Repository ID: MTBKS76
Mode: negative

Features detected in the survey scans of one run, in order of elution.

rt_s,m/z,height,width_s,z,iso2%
2238,218.962,3.0e4,35,-,-
2249,1214.526,5.3e4,10,1,23
2249,1136.508,2.9e4,6,1,-
2249,905.276,2.8e4,9,1,-
2249,1320.505,2.7e4,11,1,79
2252,516.274,2.0e4,23,2,-
2253,1078.440,3.7e4,26,-,-
2253,1083.563,3.4e4,24,-,-
2253,1078.703,2.7e4,28,-,-
2253,1079.407,2.3e4,23,-,-
2253,269.891,2.0e4,26,-,-
2256,360.190,5.3e4,26,-,-
2256,540.781,3.1e4,24,-,-
2256,1077.546,2.1e4,24,2,-
2257,1078.544,1.4e7,26,-,-
2257,1032.542,6.2e5,23,1,-
2257,1136.553,2.9e4,17,-,-
2257,1078.761,2.1e4,24,-,-
2257,1078.242,1.9e4,20,2,-
2259,1078.298,2.3e4,23,3,-
2259,1078.845,1.6e4,24,-,-
2260,539.275,6.8e5,26,2,-
2260,1078.354,2.5e4,26,-,-
2261,1079.548,7.7e6,26,1,-
2261,359.521,3.2e5,26,3,-
2261,1034.548,1.2e5,23,1,-
2261,1078.326,2.3e4,24,1,-
2261,1137.554,2.3e4,15,-,-
2261,1078.902,1.7e4,17,-,-
2264,1095.539,3.0e4,28,-,-
2264,1078.789,1.5e4,26,1,-
2265,269.641,3.4e4,27,-,-
2265,1130.515,2.5e4,28,-,-
2265,1093.313,2.1e4,11,-,-
2265,1078.817,1.8e4,24,-,-
2267,1113.472,3.4e4,28,-,-
2267,1079.436,2.8e4,26,-,-
2267,1140.467,1.6e4,28,-,-
2268,1122.575,6.2e4,28,1,-
2268,1114.469,6.0e4,30,1,16
2268,1079.689,1.9e4,32,-,-
2269,1146.537,7.8e5,25,1,21
2269,573.273,3.2e4,22,-,-
2269,1096.544,1.7e4,28,-,-
2269,1120.560,1.6e4,26,-,-
2271,1252.516,4.1e5,28,1,87
2271,1068.519,2.2e5,28,1,47
2271,1112.470,6.9e4,28,-,-
2271,1208.509,6.9e4,21,1,25
2271,1381.659,5.0e4,15,1,37
2271,1064.255,2.4e4,11,-,-
2271,1178.475,2.2e4,32,-,-
2271,1100.531,2.1e4,14,-,-
2272,1162.510,2.7e4,22,1,-
2273,1214.527,6.3e4,13,1,21
2273,1136.510,3.0e4,12,1,41
2273,1320.506,2.7e4,13,1,77
2273,573.776,1.6e4,15,-,-
2278,493.230,4.1e4,13,1,-
2279,1145.691,4.9e4,679,1,25
2283,795.238,1.9e4,13,1,-
2287,218.962,3.0e4,71,-,-
2289,1076.533,3.4e4,15,1,-
2289,220.959,1.9e4,535,-,-
2300,939.244,1.7e5,14,1,12
2300,1045.222,5.7e4,12,1,71
2300,955.211,1.7e4,14,1,14
2302,825.247,2.1e6,14,1,12
2302,412.625,9.6e4,14,2,-
2302,861.227,5.6e4,14,1,32
2302,893.239,5.2e4,14,1,13
2302,275.086,4.9e4,14,3,-
2306,987.320,3.1e4,14,1,15
2310,923.288,2.4e4,13,1,13
2312,1048.536,1.6e5,13,1,19
2312,1116.526,2.4e4,13,1,20
2327,829.222,3.3e4,13,1,13
2344,218.962,2.4e4,17,-,-
2369,1048.539,2.7e4,14,1,18
2413,1092.564,5.3e4,14,1,20
2429,845.232,2.6e4,14,1,32
2431,809.252,8.2e5,14,1,12
2431,923.249,5.5e4,14,1,13
2431,404.628,3.8e4,14,2,-
2431,1029.226,2.8e4,14,1,70
2431,877.243,2.6e4,14,1,13
2431,269.754,1.9e4,14,3,-
2511,529.267,2.9e4,16,1,5
2514,597.242,2.0e4,16,1,6
2541,312.124,3.6e4,21,1,-
2546,597.241,5.0e4,16,1,6
2554,1094.544,3.0e4,14,1,19
2565,677.153,1.9e4,21,1,8
2607,287.056,1.8e4,18,1,-
2616,875.328,4.3e4,689,1,-
2668,660.400,1.7e4,681,-,-
2695,615.267,3.6e4,15,1,7
2833,348.103,3.7e4,672,-,-
2852,498.051,2.0e4,16,1,3
2908,659.396,4.3e4,683,-,-
